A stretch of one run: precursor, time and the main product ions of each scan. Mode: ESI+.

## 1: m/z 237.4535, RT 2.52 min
Ion m/z: 70.0299 83.0259 84.0472 86.0626 88.0049 93.0369 95.0278 103.0232 109.0454 110.0411 111.0470 119.0456 120.0522 121.0553 126.0287 129.0750 130.0386 130.0589 139.0588 156.0521 176.0959 178.1111 184.0918 186.1054 191.1091 195.1289 223.1375 235.0997
Relative intensity: 25 12 45 18 12 6 14 26 7 100 7 9 85 8 6 54 6 6 9 6 16 6 6 11 6 7 7 12

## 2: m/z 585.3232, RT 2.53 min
Ion m/z: 70.0292 101.0398 115.0574 148.0353 169.1108 171.0540 196.1241 197.1083 198.1044 214.1365 226.1009 227.1035 242.1332 261.1295 270.1301 307.1641 325.1757 339.1924 340.1948 371.1839 389.1948 410.2688 416.2066 438.2655 469.2250 486.2517 487.2550 585.3230
Relative intensity: 14 13 14 17 22 16 6 33 24 12 100 14 11 7 9 9 25 28 7 16 8 6 6 13 12 51 15 38

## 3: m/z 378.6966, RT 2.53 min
Ion m/z: 70.0292 84.0472 86.0631 110.0415 120.0522 127.0591 129.0749 155.0571 166.0380 166.0624 176.0962 178.1116 198.1036 209.0732 221.1212 223.1372 224.1573 226.1010 234.1068 235.1033 244.1132 251.1344 263.1238 264.1272 336.1574 339.1917 351.2412 364.1656
Relative intensity: 25 29 8 77 19 11 82 14 39 7 10 9 7 14 9 20 10 18 23 15 15 42 100 17 8 13 8 10

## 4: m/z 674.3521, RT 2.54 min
Ion m/z: 70.0291 86.0267 115.0577 120.0523 127.0588 129.0748 143.0561 143.0924 147.0511 155.0573 171.0536 171.0901 183.1280 187.0869 189.0659 226.1009 226.1378 227.0858 233.1112 234.1143 242.0972 244.1128 245.1143 261.1083 268.1507 407.1866 504.2409 505.2426
Relative intensity: 6 3 3 4 7 6 3 4 12 8 8 4 3 3 9 5 2 5 15 3 3 100 14 8 5 4 14 5

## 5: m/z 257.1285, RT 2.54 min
Ion m/z: 70.0292 83.0263 86.0632 93.0127 95.0284 103.0230 110.0414 111.0443 120.0523 121.0555 138.0398 156.0524 166.0379 166.0623 178.1118 188.1228 190.1135 217.0897 217.1141 223.1363 234.1067 235.1016 236.1059 251.1341
Relative intensity: 13 4 20 5 2 4 100 5 30 3 5 2 14 2 7 4 3 4 3 3 7 19 2 6

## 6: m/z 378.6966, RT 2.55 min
Ion m/z: 70.0291 84.0471 110.0414 120.0523 129.0748 130.0780 156.0523 166.0379 166.0625 176.0962 178.1119 198.1037 209.0727 221.1211 223.1370 224.1565 226.1003 234.1065 235.1032 244.1124 251.1341 263.1238 264.1270 322.1659 336.1575 339.1913 351.2412 364.1649
Relative intensity: 27 32 89 20 87 7 7 42 7 12 10 9 12 11 20 7 17 24 16 15 40 100 16 8 10 12 8 11

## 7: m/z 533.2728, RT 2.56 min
Ion m/z: 70.0289 72.0453 86.0632 104.0222 127.0591 129.0749 133.0339 136.0495 143.0920 155.0570 155.0933 157.0732 171.0538 171.0899 172.0929 173.0962 217.1184 218.1214 219.1149 232.1119 244.1129 245.1153 246.1180 277.1410 289.1369 302.1407 303.1432 373.2183
Relative intensity: 4 4 8 13 6 25 41 4 6 8 4 10 7 7 34 4 100 15 4 6 5 31 5 4 4 45 9 10

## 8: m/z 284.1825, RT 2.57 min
Ion m/z: 70.0290 84.0470 86.0630 110.0417 115.0565 116.0419 120.0524 129.0750 130.0368 130.0589 147.0875 148.0909 156.0526 170.0378 183.1280 184.1310 195.0715 209.0905 209.1084 211.1249 226.1365 227.1212 235.1023 237.0857 244.1492 245.1544 249.0878 265.0846
Relative intensity: 47 24 36 13 4 4 8 36 4 33 62 4 19 4 51 5 3 3 4 12 17 6 7 12 100 9 6 5

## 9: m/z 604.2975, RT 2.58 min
Ion m/z: 70.0293 116.0418 129.0750 136.0492 155.0570 169.1105 171.0536 183.1278 197.1085 227.0851 228.0883 229.1006 233.1112 234.1144 245.0971 261.1082 262.1116 326.1602 327.1633 342.1711 357.2034 360.1826 361.1856 441.2278 461.2342 489.2301 490.2332 604.2967
Relative intensity: 20 19 9 56 10 66 15 20 65 79 12 15 70 12 12 100 20 87 18 15 10 38 11 22 15 70 25 42

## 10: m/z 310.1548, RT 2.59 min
Ion m/z: 70.0291 84.0474 101.0760 104.0224 115.0574 120.0525 129.0748 130.0594 147.0874 148.0900 153.0770 181.0756 209.1100 217.1151 218.1181 226.1371 227.1230 244.1491 245.1121 245.1528 300.1580
Relative intensity: 31 16 3 26 2 22 29 23 45 2 2 3 4 38 5 16 3 100 12 10 10

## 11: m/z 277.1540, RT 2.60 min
Ion m/z: 70.0291 72.0450 84.0106 86.0633 98.0290 101.0411 107.0190 115.0569 120.0526 126.0269 130.0226 136.0493 137.0469 147.0509 148.0531 169.1107 170.1143 171.0901 181.0749 183.1275 184.1315 197.1080 204.1182 211.1250 212.1280 227.0845 244.1125 264.1914
Relative intensity: 78 6 32 53 11 5 21 10 11 7 52 45 8 35 5 59 7 15 6 100 11 15 7 98 10 30 32 11

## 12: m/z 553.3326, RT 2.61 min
Ion m/z: 70.0291 86.0631 130.0228 133.0339 147.0513 155.0577 169.1106 171.0902 181.0756 183.1278 184.1312 187.1231 197.1083 199.0878 211.1253 212.1281 215.1200 227.0852 244.1128 245.1156 246.1267 292.1886 294.1685 310.1999 312.1800 343.1868 444.2395 553.3325
Relative intensity: 10 5 5 3 26 3 5 4 6 22 2 5 5 8 31 5 3 7 100 15 5 3 6 4 8 3 8 8

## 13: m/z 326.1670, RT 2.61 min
Ion m/z: 70.0291 84.0471 103.0234 116.0417 120.0524 121.0555 129.0750 130.0779 136.0491 226.1372 227.1397 247.1275 274.1404 279.1198 292.1524 320.1490
Relative intensity: 8 7 10 17 100 8 47 3 18 21 2 4 4 9 4 8

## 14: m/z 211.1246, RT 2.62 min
Ion m/z: 70.0292 86.0632 98.0284 110.0300 111.9968 114.0623 125.0426 126.0503 127.0595 137.0439 138.1016 153.0412 154.0492 155.0547 155.1300 166.0984 183.1274 194.0966 211.1249
Relative intensity: 32 25 21 3 3 10 2 4 5 5 49 15 100 9 16 2 25 4 32

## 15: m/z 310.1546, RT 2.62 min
Ion m/z: 70.0293 84.0102 84.0475 86.0634 104.0226 110.0412 116.0412 120.0525 121.0558 129.0748 130.0230 130.0389 130.0595 136.0484 147.0872 156.0555 206.0794 209.1086 217.1147 218.1171 226.1373 244.1489 245.1123 245.1526 251.1045 263.1226 300.1577 308.0888
Relative intensity: 47 5 27 11 36 12 5 39 5 38 7 5 27 7 56 5 5 6 42 5 27 100 11 9 11 5 11 15

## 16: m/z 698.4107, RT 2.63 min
Ion m/z: 70.0294 129.0750 143.0921 171.0901 183.1278 199.0879 211.1253 212.1284 215.1208 217.1000 218.1030 226.1013 268.1513 294.1685 300.1431 312.1801 313.1830 318.1547 319.1578 365.2094 381.2414 383.2213 482.2928 483.2958 486.2521 510.2894 528.3002 529.3030
Relative intensity: 9 6 7 12 47 11 58 8 10 70 7 8 24 22 6 100 19 44 7 7 6 17 22 7 6 7 47 15

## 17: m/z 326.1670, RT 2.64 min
Ion m/z: 70.0292 84.0472 103.0234 116.0416 120.0523 121.0558 129.0748 130.0775 136.0493 183.1282 226.1373 227.1414 247.1276 274.1412 279.1196 292.1521 320.1490
Relative intensity: 8 8 10 18 100 8 46 3 16 3 20 3 3 4 10 4 7

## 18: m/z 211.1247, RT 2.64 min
Ion m/z: 70.0292 86.0632 98.0285 110.0314 111.9965 114.0620 125.0433 126.0518 127.0582 137.0438 138.1015 139.1052 153.0413 154.0491 155.0545 155.1298 166.0988 183.1271 194.0984 195.0710 211.1250
Relative intensity: 33 21 21 3 2 16 3 3 4 3 49 2 15 100 8 16 5 25 5 6 41

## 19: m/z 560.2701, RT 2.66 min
Ion m/z: 70.0292 120.0522 129.0749 141.0764 142.0795 169.0742 170.0776 183.1278 217.1148 227.0853 245.0972 246.1003 247.1003 298.1427 316.1537 392.1736 393.1772 489.2303 560.2689
Relative intensity: 10 16 2 28 3 40 5 2 9 2 100 14 2 4 7 8 2 2 7

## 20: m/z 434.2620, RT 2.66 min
Ion m/z: 70.0292 84.0472 116.0416 120.0524 129.0749 130.0226 141.0764 147.0512 169.0739 169.1104 197.1082 216.1158 217.1159 226.1369 227.0852 240.1175 244.1127 245.1148 247.0947 256.1499 297.1795 302.1373 311.1599 315.1906 353.2088 369.2402 412.2473 428.2796
Relative intensity: 20 13 9 28 63 14 16 43 20 11 7 17 12 7 14 7 100 18 19 8 12 26 8 14 10 12 8 14

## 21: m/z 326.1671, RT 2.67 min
Ion m/z: 70.0292 84.0473 103.0236 116.0416 120.0524 121.0554 129.0750 130.0785 136.0492 226.1370 227.1411 247.1278 274.1406 279.1194 292.1530 320.1488
Relative intensity: 9 8 11 17 100 8 49 3 18 21 2 3 4 9 3 8

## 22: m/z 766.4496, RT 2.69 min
Ion m/z: 84.0474 129.0750 155.0569 169.1109 171.0539 197.1085 203.1193 240.1181 268.1511 286.1626 325.2126 351.1578 368.1841 396.2527 399.2533 400.2556 439.2246 465.2410 527.3523 536.3167 564.3125 565.3161 568.3084 607.3568 635.3517 636.3546 764.4327 766.4491
Relative intensity: 4 43 5 19 3 21 4 5 15 4 5 5 7 4 35 8 7 10 6 10 23 8 4 5 16 6 13 100

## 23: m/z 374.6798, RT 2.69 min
Ion m/z: 70.0292 84.0105 84.0472 86.0633 102.0241 104.0223 120.0522 122.0319 127.0595 129.0750 130.0591 140.0446 147.0876 155.0574 167.0585 168.0611 183.1276 185.0709 217.1149 226.1371 233.0783 244.1494 245.1121 245.1528 252.1179 304.6785 337.2132 365.2088
Relative intensity: 21 6 7 5 5 6 37 5 6 22 13 4 28 21 71 7 11 31 28 18 14 100 10 12 6 5 12 5

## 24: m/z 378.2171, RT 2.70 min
Ion m/z: 70.0291 84.0475 86.0631 103.0233 110.0414 120.0525 121.0555 127.0590 129.0748 130.0588 147.0878 155.0573 156.0586 167.0586 183.1279 211.1248 217.1151 226.1371 240.1541 244.1495 245.1115 245.1522 252.1189 302.1377 304.6790 337.2123 338.2150 365.2090
Relative intensity: 25 10 5 7 5 100 10 18 27 12 26 67 8 13 35 5 11 18 12 100 5 15 16 5 13 34 7 14

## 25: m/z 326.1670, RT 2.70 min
Ion m/z: 70.0296 84.0471 86.0630 103.0239 110.0404 115.0579 116.0419 120.0524 121.0560 129.0751 130.0768 132.0540 136.0497 137.0514 158.0712 159.0681 170.0378 181.1117 183.0702 183.1280 197.1432 226.1376 227.1403 247.1281 274.1408 279.1199 292.1551 320.1482
Relative intensity: 9 13 4 9 3 2 22 100 9 51 3 3 18 2 2 2 4 3 5 6 3 17 3 3 5 8 3 6

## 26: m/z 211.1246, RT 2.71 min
Ion m/z: 70.0292 71.0332 72.0088 86.0631 96.0483 98.0285 99.0316 110.0305 111.9975 114.0621 125.0441 126.0508 127.0588 137.0446 138.1014 139.1041 153.0415 154.0491 155.0523 155.1297 165.1147 166.0987 167.1305 183.1275 184.1306 194.0974 209.1089 211.1248
Relative intensity: 59 3 15 8 2 36 2 6 2 41 3 2 10 3 84 4 10 56 3 10 2 8 6 36 2 8 5 100

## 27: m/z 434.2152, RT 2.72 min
Ion m/z: 70.0293 84.0473 86.0630 110.0414 116.0416 120.0523 129.0750 141.0764 166.0378 166.0633 169.0744 176.0962 181.0389 207.1305 217.1154 221.1217 223.1374 226.1008 235.1032 244.1127 245.1123 251.1345 263.1240 264.1273 289.1449 337.1399 355.1520 434.2156
Relative intensity: 25 13 5 54 7 21 56 15 10 7 15 14 6 8 12 6 7 12 7 9 5 12 100 18 7 9 8 11

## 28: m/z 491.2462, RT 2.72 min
Ion m/z: 70.0293 72.0451 86.0631 102.0242 120.0523 129.0751 136.0491 166.0630 169.1106 181.0757 183.1276 197.1077 201.1035 202.1065 209.0729 211.1249 217.1151 229.1004 233.1116 261.1080 263.1239 264.1271 279.1194 392.2091
Relative intensity: 20 5 2 5 6 2 3 9 2 7 9 3 19 3 5 7 4 6 4 2 100 21 3 2

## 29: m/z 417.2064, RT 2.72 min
Ion m/z: 70.0293 86.0267 86.0633 104.0227 110.0420 116.0416 120.0522 121.0552 127.0591 128.0619 129.0748 143.0560 143.0923 155.0572 156.0596 171.0538 172.0927 173.1033 183.1272 189.1029 199.1241 211.1253 212.1282 217.1173 245.1127 263.1240 274.1401 302.1564
Relative intensity: 16 6 7 3 3 12 22 2 90 7 4 4 2 85 8 6 11 2 6 2 2 100 3 16 2 5 4 10

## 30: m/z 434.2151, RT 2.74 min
Ion m/z: 70.0291 84.0472 110.0414 120.0522 129.0748 141.0762 166.0380 166.0628 169.0743 176.0959 207.1302 217.1146 221.1215 223.1368 226.1010 234.1066 235.1029 244.1127 251.1343 263.1237 264.1267 289.1448 337.1402 351.2402 355.1519 379.2368 400.1892 434.2145
Relative intensity: 22 12 50 16 53 8 12 7 11 11 10 8 7 8 11 6 8 11 17 100 19 7 10 8 12 6 6 12

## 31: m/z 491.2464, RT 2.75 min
Ion m/z: 70.0293 72.0452 86.0630 116.0417 120.0523 129.0748 136.0491 137.0523 166.0631 169.1107 181.0752 183.1277 184.1310 197.1082 201.1034 211.1250 212.1277 233.1112 234.1143 261.1080 262.1088 263.1238 264.1269 279.1198 374.1989 376.1779 392.2107 489.2659
Relative intensity: 44 7 14 32 8 7 72 7 8 9 8 77 9 7 18 70 8 100 14 49 6 94 18 35 14 16 7 9

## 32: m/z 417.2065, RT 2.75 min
Ion m/z: 70.0291 84.0471 86.0631 104.0227 110.0413 116.0416 120.0523 121.0566 127.0590 128.0621 129.0743 143.0921 155.0571 156.0602 166.0630 171.0899 172.0925 173.1047 183.1275 199.1235 211.1251 212.1280 217.1168 245.1139 263.1240 274.1399 302.1379
Relative intensity: 17 2 8 2 5 12 26 3 97 9 6 5 90 9 3 2 6 3 7 3 100 4 11 2 5 4 5

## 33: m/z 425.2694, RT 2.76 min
Ion m/z: 70.0293 72.0451 86.0633 98.0285 116.0416 120.0521 126.0272 155.0576 155.1299 169.1106 170.1137 183.1276 184.1310 197.1081 198.1113 211.1251 212.1283 215.1203 216.1231 217.1155 244.1489 252.1184 282.2039 310.2004 311.2026 312.1796 337.2129 425.2689
Relative intensity: 29 4 13 7 26 4 7 8 3 96 12 79 10 47 6 100 16 18 2 4 4 2 2 15 3 8 3 5

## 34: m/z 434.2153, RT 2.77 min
Ion m/z: 70.0295 84.0474 86.0634 110.0414 116.0409 120.0522 129.0748 141.0759 166.0377 169.0741 173.1060 176.0966 207.1305 217.1150 221.1216 223.1368 226.1006 233.1308 234.1076 235.1018 244.1121 251.1342 263.1239 264.1274 337.1396 351.2400 355.1513 434.2157
Relative intensity: 28 16 15 54 10 27 61 20 15 23 19 13 10 16 7 10 15 7 7 9 10 17 100 17 8 9 14 9

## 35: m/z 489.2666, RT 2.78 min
Ion m/z: 70.0293 84.0473 86.0631 116.0417 120.0523 129.0748 136.0491 137.0525 143.0924 147.0510 169.1105 171.0534 183.1276 197.1081 211.1250 217.1151 227.0860 229.1371 230.1401 233.1110 234.1143 235.1266 244.1125 245.1134 261.1075 263.1232 279.1196 341.1710
Relative intensity: 16 3 6 9 8 6 44 5 3 4 4 6 16 3 10 5 3 100 11 15 3 14 7 4 7 6 5 4

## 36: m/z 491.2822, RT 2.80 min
Ion m/z: 70.0293 116.0417 120.0525 136.0493 137.0527 183.1277 229.1372 230.1402 235.1269 236.1302 245.1120
Relative intensity: 14 3 4 46 5 4 100 17 15 3 8

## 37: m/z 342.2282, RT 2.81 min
Ion m/z: 70.0294 71.0322 72.0453 84.0465 86.0632 87.0666 98.0291 110.0415 120.0523 129.0749 132.0748 156.0537 183.1283 185.1431 211.1255 229.1370 230.1400 231.1492 245.1694
Relative intensity: 38 3 9 3 47 2 3 6 4 4 4 2 24 19 4 100 10 3 5

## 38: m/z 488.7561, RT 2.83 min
Ion m/z: 70.0293 116.0417 120.0524 136.0493 183.1276 227.0853 229.1372 230.1404 235.1272 245.1120 263.1238
Relative intensity: 8 5 3 20 2 4 100 9 14 5 3

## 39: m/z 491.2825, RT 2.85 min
Ion m/z: 70.0293 84.0472 86.0633 116.0416 120.0524 129.0750 130.0229 136.0493 137.0525 147.0510 169.1109 183.1280 197.1083 217.1152 226.1377 227.0851 229.1012 229.1372 230.1407 235.1271 236.1284 244.1128 245.1128 326.1608 389.2105 398.2335 408.2173 426.2277
Relative intensity: 28 6 4 24 24 21 5 57 6 13 10 9 6 9 14 19 4 100 17 16 4 22 18 4 5 4 5 7

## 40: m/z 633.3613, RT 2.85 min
Ion m/z: 70.0291 86.0271 86.0632 101.0407 120.0527 129.0752 143.0922 155.0576 171.0536 182.0597 183.1279 184.1308 189.0659 211.1251 212.1275 242.1339 247.0913 292.1163 293.1010 294.1039 310.1282 324.2175 339.1920 340.1892 452.2826 520.2733 521.2739 633.3598
Relative intensity: 19 11 33 11 15 20 11 15 23 14 100 11 40 95 14 19 18 64 58 12 44 14 47 11 19 37 15 56

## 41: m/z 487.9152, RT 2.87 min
Ion m/z: 70.0292 84.0108 84.0473 102.0241 116.0417 117.0447 120.0524 129.0748 136.0492 147.0510 169.1105 181.1117 197.1086 217.1152 226.1372 227.0851 229.1371 240.1175 244.1130 245.1117 261.1079 263.1245 326.1594 371.1667 371.1982 389.1780 389.2046 486.2340
Relative intensity: 33 9 30 11 100 8 24 52 33 8 37 12 17 24 40 53 19 19 19 34 10 9 14 11 9 21 12 8

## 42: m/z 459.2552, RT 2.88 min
Ion m/z: 70.0293 84.0471 86.0634 98.0279 120.0524 126.0273 127.0583 129.0748 136.0495 155.0577 169.1107 171.0533 183.0930 183.1273 185.0706 197.0734 197.1077 200.1183 201.1024 211.1247 217.1139 226.1007 229.1368 263.1238 264.1271 348.1805 360.1828 361.1858
Relative intensity: 36 5 15 8 12 9 8 15 10 12 38 5 5 12 7 5 17 5 6 5 5 6 11 100 19 6 60 15

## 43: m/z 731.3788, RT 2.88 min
Ion m/z: 70.0294 84.0471 116.0420 129.0752 169.1107 171.0537 197.1085 217.1153 226.1374 227.0851 240.1174 244.1129 245.1051 258.1299 326.1600 341.1720 342.1747 371.1659 389.1780 441.2291 488.2466 489.2352 633.3124 673.8460 674.3472 674.8483 714.3840 731.3787
Relative intensity: 10 14 36 32 18 11 12 11 23 61 17 15 23 10 21 72 11 11 37 15 19 14 18 28 23 15 14 100

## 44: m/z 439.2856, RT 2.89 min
Ion m/z: 70.0292 86.0633 98.0286 126.0273 129.0749 167.0949 183.1276 184.1307 195.0923 211.1251 226.1372 229.1372 230.1404 326.1963 327.1994
Relative intensity: 22 11 9 9 4 2 30 4 4 17 3 100 15 61 13

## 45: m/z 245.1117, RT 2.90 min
Ion m/z: 70.0291 91.0218 98.0283 103.0235 111.9976 120.0523 121.0554 125.0430 126.0508 131.0215 137.0443 153.0412 154.0492 155.0524 172.0893 217.1149 245.1114
Relative intensity: 14 2 18 9 3 78 5 2 3 3 4 14 100 5 17 6 7

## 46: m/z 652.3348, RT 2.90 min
Ion m/z: 70.0292 86.0632 136.0492 183.1278 184.1311 211.1252 212.1280 233.1113 234.1146 261.1082 279.1201 280.1233 356.1870 374.1988 375.2017 442.1916 443.1949 471.2551 539.2476 652.3342
Relative intensity: 8 2 19 23 3 34 5 13 2 10 100 18 4 13 4 12 4 3 4 17

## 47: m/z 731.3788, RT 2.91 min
Ion m/z: 70.0292 84.0473 116.0417 129.0749 155.0578 169.1105 171.0536 189.0663 197.1083 217.1148 226.1013 226.1368 227.0849 240.1175 244.1136 245.1100 247.0959 302.1580 326.1599 341.1718 342.1754 389.1778 441.2278 488.2465 633.3151 673.8447 674.3472 731.3788
Relative intensity: 15 18 35 37 15 19 22 18 14 15 14 25 61 18 24 25 16 22 24 100 16 35 20 25 19 27 22 95

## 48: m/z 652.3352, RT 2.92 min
Ion m/z: 70.0292 86.0633 126.0273 136.0492 183.1277 184.1311 211.1252 212.1280 233.1113 234.1145 261.1081 279.1200 280.1234 356.1880 374.1983 375.2015 442.1912 443.1945 471.2555 539.2471 652.3339
Relative intensity: 10 3 2 20 24 3 35 5 13 2 10 100 17 4 12 3 11 3 3 4 15

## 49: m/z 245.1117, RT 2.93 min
Ion m/z: 70.0291 91.0219 98.0285 103.0233 105.0393 111.9973 120.0522 121.0555 125.0437 126.0507 131.0221 137.0448 148.0513 153.0414 154.0492 155.0523 172.0894 217.1147 245.1121
Relative intensity: 16 2 19 10 2 3 80 4 3 3 3 4 2 14 100 5 17 6 8

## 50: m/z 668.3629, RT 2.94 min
Ion m/z: 70.0292 86.0267 86.0634 115.0574 120.0522 127.0593 129.0749 143.0923 155.0573 167.0582 171.0539 183.1277 184.0865 189.0658 195.0562 201.1032 211.1250 212.0842 213.0861 229.1373 230.1400 244.1126 309.1364 326.1624 343.1880 440.2444 441.2466 555.3111
Relative intensity: 12 5 10 5 6 6 10 5 10 9 12 12 13 9 7 12 8 57 7 100 14 9 8 6 9 33 10 9

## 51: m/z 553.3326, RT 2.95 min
Ion m/z: 70.0292 86.0632 120.0524 126.0274 129.0750 136.0491 141.0767 155.0934 183.0910 183.1274 195.0921 200.1194 201.1222 228.1170 229.1372 230.1401 325.1751 326.1959 327.1992 328.2020
Relative intensity: 7 4 3 4 3 3 3 5 5 3 5 28 3 7 94 14 3 100 22 2

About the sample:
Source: Bacillus sp.
Acquired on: impact HD
Study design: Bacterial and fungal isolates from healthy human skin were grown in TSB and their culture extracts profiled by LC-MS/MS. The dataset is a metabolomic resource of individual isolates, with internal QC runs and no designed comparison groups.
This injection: material: culture extract of skin isolate; setting: human skin isolate; medium: TSB; extract: SPE HLB, 100% MeOH elution
Data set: Human Skin Microbiome Isolates
